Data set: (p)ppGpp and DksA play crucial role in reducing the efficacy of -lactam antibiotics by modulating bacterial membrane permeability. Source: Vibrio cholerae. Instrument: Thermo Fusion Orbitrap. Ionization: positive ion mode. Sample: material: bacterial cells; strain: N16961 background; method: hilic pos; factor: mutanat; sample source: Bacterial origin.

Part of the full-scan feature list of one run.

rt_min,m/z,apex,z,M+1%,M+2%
20.18,628.551,1.3e4,-,-,-
20.18,326.738,1.3e4,-,-,-
20.18,320.722,7.6e3,-,-,-
20.18,649.481,6.3e3,-,-,-
20.18,487.219,5.4e3,-,-,-
20.18,276.832,5.1e3,-,-,-
20.18,246.790,4.9e3,-,-,-
20.18,601.523,4.6e3,-,-,-
20.21,94.930,4.2e4,-,-,-
20.21,178.873,2.5e4,-,-,-
20.21,221.111,2.2e4,-,-,-
20.21,163.123,1.3e4,-,-,-
20.21,302.751,1.2e4,-,-,-
20.21,384.696,1.1e4,-,-,-
20.21,306.774,1.0e4,-,-,-
20.21,474.603,7.3e3,-,-,-
20.21,426.694,6.2e3,-,-,-
20.21,442.655,5.6e3,-,-,-
20.21,434.747,5.5e3,-,-,-
20.21,394.347,5.0e3,-,-,-
20.24,758.222,2.7e4,-,-,-
20.24,242.795,1.8e4,-,-,-
20.24,304.300,1.4e4,-,-,-
20.24,226.821,1.3e4,-,-,-
20.24,566.922,7.3e3,-,-,-
20.24,157.134,6.8e3,-,-,-
20.24,546.653,5.9e3,-,-,-
20.24,456.632,4.9e3,-,-,-
20.27,584.933,1.6e4,-,-,-
20.27,832.241,1.0e4,-,-,-
20.27,607.949,7.1e3,-,-,-
20.27,292.798,6.9e3,-,-,-
20.27,412.321,6.6e3,-,-,-
20.30,398.673,8.9e3,-,-,-
20.30,677.512,5.8e3,-,-,-
20.30,334.790,5.7e3,-,-,-
20.30,698.255,5.7e3,-,-,-
20.30,269.814,5.4e3,-,-,-
20.33,833.241,1.0e4,-,-,-
20.33,244.264,8.8e3,-,-,-
20.33,366.731,5.6e3,-,-,-
20.33,226.180,5.5e3,-,-,-
20.36,144.138,1.1e4,-,-,-
20.36,168.862,9.0e3,-,-,-
20.36,585.934,7.4e3,-,-,-
20.36,602.944,5.8e3,-,-,-
20.36,626.944,5.8e3,-,-,-
20.36,286.777,4.7e3,-,-,-
20.38,382.222,1.4e4,-,-,-
20.38,656.583,1.1e4,1,50,-
20.38,906.259,5.7e3,-,-,-
20.38,219.174,5.6e3,-,-,-
20.38,368.722,5.5e3,-,-,-
20.38,558.586,5.2e3,-,-,-
20.38,388.720,4.9e3,-,-,-
20.41,258.279,2.4e4,-,-,-
20.41,458.629,9.2e3,-,-,-
20.41,306.272,5.0e3,-,-,-
20.44,244.792,1.5e4,-,-,-
20.44,400.671,1.1e4,-,-,-
20.44,834.239,8.1e3,-,-,-
20.44,500.627,5.7e3,-,-,-
20.44,534.559,5.2e3,-,-,-
20.47,386.694,7.6e3,-,-,-
20.47,484.653,5.3e3,-,-,-
20.50,300.753,1.2e4,-,-,-
20.50,390.660,7.7e3,-,-,-
20.50,378.681,6.3e3,-,-,-
20.50,249.196,5.5e3,-,-,-
20.53,382.699,9.9e3,-,-,-
20.53,684.614,9.1e3,-,-,-
20.53,532.562,6.3e3,-,-,-
20.56,268.238,1.1e4,-,-,-
20.56,450.616,6.3e3,-,-,-
20.56,510.580,5.3e3,-,-,-
20.59,136.940,4.0e4,-,-,-
20.59,334.112,1.8e4,-,-,-
20.59,215.223,5.2e3,-,-,-
20.59,347.316,4.7e3,-,-,-
20.62,247.181,1.2e4,-,-,-
20.62,227.212,6.6e3,-,-,-
20.62,460.626,5.8e3,-,-,-
20.62,512.577,5.2e3,-,-,-
20.65,254.223,2.6e4,-,-,-
20.65,318.725,1.5e4,-,-,-
20.65,376.684,9.9e3,-,-,-
20.65,374.686,8.6e3,-,-,-
20.65,129.102,5.1e3,-,-,-
20.68,213.196,1.0e4,-,-,-
20.71,316.727,1.3e4,-,-,-
20.71,382.670,5.9e3,-,-,-
20.71,448.618,4.8e3,-,-,-
20.74,240.207,2.0e4,-,-,-
20.74,276.253,6.3e3,-,-,-
20.74,157.170,4.7e3,-,-,-
20.77,209.201,5.2e3,-,-,-
20.77,358.712,4.9e3,-,-,-
20.77,227.195,4.9e3,-,-,-
20.80,282.279,6.2e3,-,-,-
20.83,99.117,6.1e3,-,-,-
20.83,896.771,4.7e3,-,-,-
20.86,130.159,5.8e4,1,12,-
20.86,226.191,3.7e4,-,-,-
20.89,414.215,5.0e3,-,-,-
20.92,118.094,4.7e3,-,-,-
20.95,185.165,1.5e4,-,-,-
20.95,182.190,1.1e4,-,-,-
20.95,680.398,5.7e3,-,-,-
20.98,212.118,7.8e3,-,-,-
21.00,206.154,6.9e3,-,-,-
21.00,360.709,5.7e3,-,-,-
21.03,450.617,5.1e3,-,-,-
21.06,659.440,5.6e3,-,-,-
21.06,425.663,4.7e3,-,-,-
21.09,99.081,7.3e3,-,-,-
21.09,226.159,5.4e3,-,-,-
21.12,212.176,1.7e4,-,-,-
21.12,794.723,6.0e3,-,-,-
21.12,361.982,4.9e3,-,-,-
21.12,898.786,4.8e3,-,-,-
21.12,752.333,4.6e3,-,-,-
21.15,101.096,5.4e3,-,-,-
21.15,89.060,5.0e3,-,-,-
21.18,329.765,5.7e3,-,-,-
21.18,318.191,5.5e3,-,-,-
21.21,155.154,8.8e3,-,-,-
21.24,203.086,7.2e3,-,-,-
21.24,262.180,4.9e3,-,-,-
21.24,308.233,4.6e3,-,-,-
21.27,192.175,6.3e3,-,-,-
21.27,606.465,5.6e3,-,-,-
21.27,464.661,5.0e3,-,-,-
21.27,310.311,4.8e3,-,-,-
21.30,627.492,6.6e3,-,-,-
21.30,454.171,5.3e3,-,-,-
21.30,662.426,5.2e3,-,-,-
21.30,115.050,4.7e3,-,-,-
21.33,719.396,7.5e3,-,-,-
21.33,246.160,5.9e3,-,-,-
21.33,663.435,5.7e3,-,-,-
21.36,631.487,4.6e3,-,-,-
21.39,192.138,1.3e4,-,-,-
21.39,101.107,6.9e3,-,-,-
21.39,768.307,6.1e3,-,-,-
21.39,197.873,5.9e3,-,-,-
21.39,557.554,5.4e3,-,-,-
21.39,232.145,5.4e3,-,-,-
21.39,159.113,5.2e3,-,-,-
21.39,703.422,5.1e3,-,-,-
21.39,540.447,4.8e3,-,-,-
21.42,169.037,5.8e3,-,-,-
21.42,441.637,5.2e3,-,-,-
21.45,384.697,6.1e3,-,-,-
21.45,429.240,5.8e3,-,-,-
21.45,314.799,5.5e3,-,-,-
21.48,450.611,6.7e3,-,-,-
21.48,822.754,5.5e3,-,-,-
21.51,178.123,2.7e4,1,14,-
21.51,331.762,5.2e3,-,-,-
21.51,297.217,5.0e3,-,-,-
21.51,191.118,4.6e3,-,-,-
21.54,273.167,5.1e3,-,-,-
21.54,793.329,5.0e3,-,-,-
21.57,388.731,5.2e3,-,-,-
21.57,153.127,5.1e3,-,-,-
21.57,228.813,5.0e3,-,-,-
21.60,567.537,6.7e3,-,-,-
21.60,276.253,6.5e3,-,-,-
21.63,686.201,5.3e3,-,-,-
21.63,760.220,5.3e3,-,-,-
21.63,141.913,5.0e3,-,-,-
21.63,994.099,4.6e3,-,-,-
21.65,205.086,4.9e3,-,-,-
21.68,775.855,5.1e3,-,-,-
21.68,124.087,5.1e3,-,-,-
21.68,550.629,4.8e3,-,-,-
21.68,586.497,4.6e3,-,-,-
21.74,400.641,6.3e3,-,-,-
21.74,532.532,6.1e3,-,-,-
21.74,766.310,4.9e3,-,-,-
21.77,184.144,3.4e4,-,-,-
21.77,390.729,5.3e3,-,-,-
21.77,144.121,4.9e3,-,-,-
21.80,754.330,4.6e3,-,-,-
21.83,660.429,5.5e3,-,-,-
21.83,384.347,4.7e3,-,-,-
21.86,159.113,4.9e3,-,-,-
21.86,523.601,4.6e3,-,-,-
21.89,267.172,4.8e3,-,-,-
21.89,705.419,4.7e3,-,-,-
21.92,143.118,4.6e4,-,-,-
21.92,178.134,9.1e3,-,-,-
21.95,444.405,5.4e3,-,-,-
21.98,112.076,5.6e3,-,-,-
21.98,403.111,5.3e3,-,-,-
21.98,306.272,5.1e3,-,-,-
21.98,217.107,4.9e3,-,-,-
22.01,978.125,6.1e3,-,-,-
22.01,703.422,5.0e3,-,-,-
22.01,372.319,4.7e3,-,-,-
